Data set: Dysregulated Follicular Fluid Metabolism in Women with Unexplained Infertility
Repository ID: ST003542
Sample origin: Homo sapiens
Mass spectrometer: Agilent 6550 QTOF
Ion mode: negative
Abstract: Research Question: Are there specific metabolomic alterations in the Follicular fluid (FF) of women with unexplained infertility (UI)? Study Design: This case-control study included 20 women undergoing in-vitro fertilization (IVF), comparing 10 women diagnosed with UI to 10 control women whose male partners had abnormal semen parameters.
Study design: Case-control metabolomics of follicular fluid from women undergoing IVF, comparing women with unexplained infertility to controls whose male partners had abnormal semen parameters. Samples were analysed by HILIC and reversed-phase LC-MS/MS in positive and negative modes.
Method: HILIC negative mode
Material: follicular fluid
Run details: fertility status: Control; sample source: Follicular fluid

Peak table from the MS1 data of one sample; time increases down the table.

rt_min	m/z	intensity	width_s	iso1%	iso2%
1.03	671.2591	3.9e5	9	32	32
1.03	747.5157	4.2e4	12	-	-
1.03	749.5217	1.3e4	19	-	-
1.03	112.9821	8.9e3	14	-	-
1.10	643.2351	5.7e5	12	37	39
1.10	410.2157	4.4e5	12	-	-
1.10	946.8164	3.8e3	19	-	-
1.19	483.2799	6.1e4	15	24	-
1.23	792.5234	4.8e5	14	45	63
1.23	820.5513	3.1e5	14	41	36
1.23	803.5527	1.5e5	10	-	-
1.23	804.5612	1.2e5	10	34	13
1.23	742.5290	5.9e4	14	42	-
1.23	331.2578	3.9e4	10	20	-
1.23	770.5563	2.5e4	14	42	16
1.23	768.5340	2.4e4	14	39	-
1.23	778.5423	1.9e4	14	36	40
1.23	776.5287	1.3e4	14	41	-
1.23	411.3764	8.3e3	14	-	-
1.23	305.2425	7.1e3	14	-	-
1.23	333.2724	5.9e3	10	-	-
1.23	808.5493	3.2e3	14	-	-
1.23	860.5070	2.8e3	20	-	-
1.30	279.2279	9.7e4	14	18	-
1.30	281.2433	7.9e4	14	18	-
1.30	327.2270	3.1e4	14	22	-
1.30	255.2277	2.8e4	20	16	-
1.30	329.2421	2.2e4	14	-	-
1.30	441.3870	2.1e4	11	-	-
1.30	303.2270	1.9e4	14	-	-
1.30	376.2130	1.6e4	17	-	-
1.30	611.5161	1.6e4	11	38	-
1.30	439.3713	1.6e4	11	-	-
1.30	283.2576	1.4e4	14	-	-
1.30	555.4539	1.3e4	11	-	-
1.30	477.3602	1.1e4	17	-	-
1.30	647.4894	1.1e4	11	40	39
1.30	734.5233	1.0e4	29	-	-
1.30	397.1703	9.3e3	23	-	-
1.30	635.5147	8.8e3	11	-	-
1.30	475.3441	8.4e3	11	-	-
1.30	609.5001	7.8e3	11	-	-
1.30	633.5000	7.7e3	11	-	-
1.30	253.2125	7.2e3	11	-	-
1.30	307.2581	7.1e3	14	-	-
1.30	637.5294	5.9e3	11	-	-
1.30	671.4887	5.9e3	11	-	-
1.30	669.4765	5.0e3	11	-	-
1.30	645.4757	4.7e3	11	-	-
1.30	437.3533	4.5e3	14	-	-
1.30	881.5112	2.8e3	47	-	-
1.30	367.2314	2.1e3	20	-	-
1.36	473.2757	9.6e4	17	28	-
1.36	487.2973	2.9e4	37	26	-
1.36	297.2379	2.2e4	13	-	-
1.36	653.2910	1.0e4	16	35	-
1.36	253.0780	9.2e3	13	-	-
1.36	878.5035	8.1e3	37	-	-
1.36	876.4850	6.1e3	81	48	-
1.36	874.4785	5.3e3	81	-	-
1.36	902.5055	4.3e3	77	-	-
1.36	904.5137	3.9e3	77	-	-
1.36	866.4543	2.5e3	82	-	-
1.36	898.4798	2.1e3	81	56	-
1.42	299.2531	8.0e3	16	-	-
1.42	239.0621	6.4e3	21	-	-
1.42	353.1951	5.8e3	24	-	-
1.42	841.5854	5.2e3	36	-	-
1.42	295.2223	3.8e3	16	-	-
1.42	862.6385	3.4e3	43	-	-
1.42	280.9808	2.3e3	16	-	-
1.42	864.6441	2.2e3	40	-	-
1.52	265.1432	2.4e5	21	12	4
1.52	465.2963	2.3e4	17	31	-
1.52	397.2679	2.1e4	17	-	-
1.52	843.6029	1.7e4	47	-	-
1.52	293.1726	1.6e4	50	-	-
1.52	774.5337	9.7e3	43	45	-
1.52	855.6469	9.2e3	50	54	-
1.52	211.0206	9.1e3	17	-	-
1.52	309.1669	8.3e3	74	20	-
1.52	829.6309	5.6e3	54	-	-
1.52	772.5191	5.6e3	40	55	-
1.52	343.2212	3.3e3	17	-	-
1.52	853.6355	2.7e3	50	-	-
1.52	761.5271	2.4e3	39	-	-
1.57	845.6171	8.8e4	50	55	-
1.57	819.6038	4.5e4	46	-	-
1.57	750.5331	2.0e4	50	55	-
1.57	748.5219	1.7e4	29	48	-
1.57	746.5047	1.3e4	43	-	-
1.57	791.5670	1.1e4	50	-	-
1.57	795.6221	1.0e4	32	47	-
1.57	762.5005	6.0e3	46	-	-
1.57	769.6098	5.1e3	50	50	-
1.57	313.2327	3.0e3	46	-	-
1.57	861.6371	2.2e3	36	-	-
1.65	339.1940	3.1e4	47	21	7
1.65	763.5403	1.8e4	42	59	-
1.65	479.2746	5.9e3	30	28	-
